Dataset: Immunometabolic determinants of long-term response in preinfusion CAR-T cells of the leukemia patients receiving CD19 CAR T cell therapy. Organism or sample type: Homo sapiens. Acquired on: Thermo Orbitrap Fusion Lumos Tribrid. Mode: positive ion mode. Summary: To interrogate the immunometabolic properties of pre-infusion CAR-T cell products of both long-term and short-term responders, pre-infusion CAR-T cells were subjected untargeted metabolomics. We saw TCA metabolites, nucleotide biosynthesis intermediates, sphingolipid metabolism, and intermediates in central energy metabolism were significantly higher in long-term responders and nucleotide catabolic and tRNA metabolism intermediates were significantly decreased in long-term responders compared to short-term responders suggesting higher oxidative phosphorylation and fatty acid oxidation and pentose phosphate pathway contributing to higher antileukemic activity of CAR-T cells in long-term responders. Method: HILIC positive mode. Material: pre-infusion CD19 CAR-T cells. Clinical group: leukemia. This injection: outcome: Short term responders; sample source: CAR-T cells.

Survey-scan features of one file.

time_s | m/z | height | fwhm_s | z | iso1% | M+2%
55 | 305.2688 | 5.1e5 | 3 | - | - | -
55 | 518.4931 | 4.7e5 | 5 | - | - | -
55 | 309.3156 | 4.5e5 | 4 | - | - | -
55 | 121.1011 | 4.4e5 | 11 | - | - | -
55 | 425.4100 | 3.8e5 | 3 | - | - | -
55 | 736.4470 | 3.8e5 | 3 | - | - | -
55 | 225.1487 | 3.4e5 | 5 | - | - | -
55 | 322.2954 | 3.1e5 | 2 | - | - | -
55 | 251.2007 | 2.8e5 | 5 | - | - | -
55 | 319.2844 | 2.4e5 | 4 | - | - | -
55 | 256.2636 | 2.4e5 | 8 | - | - | -
55 | 268.2636 | 2.3e5 | 5 | - | - | -
55 | 392.2282 | 2.2e5 | 5 | - | - | -
55 | 139.1116 | 2.1e5 | 9 | - | - | -
55 | 750.4633 | 2.0e5 | 2 | - | - | -
55 | 163.1116 | 1.7e5 | 3 | - | - | -
55 | 520.3950 | 6.9e5 | 2 | 2 | 75 | -
55 | 363.3102 | 6.0e5 | 4 | - | - | -
55 | 291.2531 | 6.0e5 | 2 | - | - | -
55 | 247.0939 | 5.4e5 | 10 | - | - | -
55 | 452.3945 | 5.1e5 | 4 | - | - | -
55 | 308.2796 | 4.3e5 | 3 | - | - | -
55 | 123.1168 | 4.2e5 | 10 | - | - | -
55 | 156.1132 | 3.8e5 | 10 | - | - | -
55 | 192.1384 | 2.1e5 | 4 | - | - | -
55 | 492.4778 | 1.6e5 | 2 | - | - | -
56 | 341.3049 | 9.2e5 | 4 | - | - | -
56 | 366.3217 | 8.3e5 | 4 | - | - | -
56 | 359.3156 | 7.1e5 | 3 | - | - | -
56 | 274.0839 | 7.1e5 | 4 | - | - | -
56 | 376.3422 | 5.4e5 | 2 | - | - | -
56 | 421.3526 | 5.0e5 | 3 | - | - | -
56 | 364.3571 | 4.8e5 | 4 | - | - | -
56 | 722.4322 | 3.9e5 | 3 | - | - | -
56 | 518.3353 | 3.2e5 | 2 | - | - | -
56 | 195.1379 | 2.9e5 | 12 | - | - | -
56 | 149.1325 | 2.7e5 | 7 | - | - | -
56 | 151.0972 | 2.6e5 | 10 | - | - | -
56 | 165.0908 | 2.5e5 | 12 | - | - | -
56 | 128.1069 | 2.3e5 | 9 | - | - | -
56 | 209.1901 | 2.1e5 | 4 | - | - | -
56 | 349.2938 | 1.1e6 | 6 | - | - | -
56 | 193.1587 | 9.3e5 | 5 | - | - | -
56 | 536.3429 | 8.9e5 | 4 | 1 | 29 | -
56 | 109.1011 | 8.5e5 | 9 | - | - | -
56 | 417.3362 | 7.7e5 | 6 | 1 | 37 | -
56 | 307.2635 | 7.2e5 | 3 | - | - | -
56 | 628.1837 | 6.9e5 | 3 | - | - | -
56 | 500.2437 | 6.5e5 | 4 | - | - | -
56 | 81.0698 | 6.5e5 | 8 | - | - | -
56 | 256.2272 | 5.6e5 | 7 | - | - | -
56 | 225.1850 | 5.4e5 | 3 | - | - | -
56 | 298.2743 | 5.3e5 | 4 | - | - | -
56 | 338.2902 | 5.1e5 | 3 | - | - | -
56 | 210.1852 | 4.9e5 | 4 | - | - | -
56 | 317.2841 | 4.6e5 | 7 | - | - | -
56 | 135.1168 | 4.3e5 | 8 | - | - | -
56 | 383.3168 | 4.3e5 | 5 | - | - | -
56 | 393.3474 | 4.2e5 | 4 | - | - | -
56 | 376.3190 | 4.0e5 | 5 | - | - | -
56 | 331.2634 | 4.0e5 | 5 | - | - | -
56 | 348.3107 | 4.0e5 | 3 | - | - | -
56 | 191.1795 | 3.9e5 | 4 | - | - | -
56 | 501.3059 | 3.8e5 | 3 | - | - | -
56 | 224.2009 | 3.6e5 | 3 | - | - | -
56 | 481.2491 | 3.6e5 | 5 | - | - | -
56 | 226.2167 | 3.5e5 | 6 | - | - | -
56 | 93.0698 | 3.3e5 | 5 | - | - | -
56 | 197.1537 | 3.2e5 | 7 | - | - | -
56 | 159.0804 | 3.1e5 | 5 | - | - | -
56 | 406.1765 | 2.9e5 | 2 | - | - | -
56 | 407.3370 | 2.7e5 | 4 | - | - | -
56 | 190.1089 | 2.5e5 | 5 | - | - | -
56 | 178.1088 | 2.4e5 | 4 | - | - | -
56 | 184.1696 | 2.3e5 | 8 | - | - | -
56 | 192.1243 | 2.0e5 | 3 | - | - | -
56 | 229.1799 | 1.8e5 | 4 | - | - | -
56 | 165.1273 | 1.8e5 | 7 | - | - | -
56 | 253.1434 | 1.7e5 | 6 | - | - | -
56 | 466.4100 | 1.7e5 | 2 | - | - | -
56 | 353.3059 | 1.6e5 | 2 | - | - | -
57 | 296.2586 | 1.0e6 | 4 | - | - | -
57 | 299.2582 | 1.0e6 | 3 | - | - | -
57 | 410.3478 | 1.0e6 | 3 | - | - | -
57 | 383.3310 | 1.0e6 | 3 | 1 | 28 | -
57 | 175.1481 | 7.0e5 | 8 | - | - | -
57 | 365.3198 | 6.2e5 | 5 | - | - | -
57 | 301.2891 | 6.0e5 | 5 | - | - | -
57 | 281.2475 | 5.8e5 | 4 | - | - | -
57 | 395.2767 | 5.7e5 | 4 | - | - | -
57 | 321.2636 | 4.8e5 | 4 | - | - | -
57 | 253.2527 | 4.7e5 | 3 | - | - | -
57 | 496.4205 | 4.5e5 | 4 | - | - | -
57 | 207.1743 | 4.1e5 | 5 | - | - | -
57 | 283.1668 | 3.6e5 | 4 | - | - | -
57 | 161.1324 | 3.2e5 | 7 | - | - | -
57 | 263.2369 | 3.1e5 | 4 | - | - | -
57 | 179.1067 | 3.0e5 | 11 | - | - | -
57 | 270.2427 | 2.8e5 | 4 | - | - | -
57 | 147.1168 | 2.8e5 | 7 | - | - | -
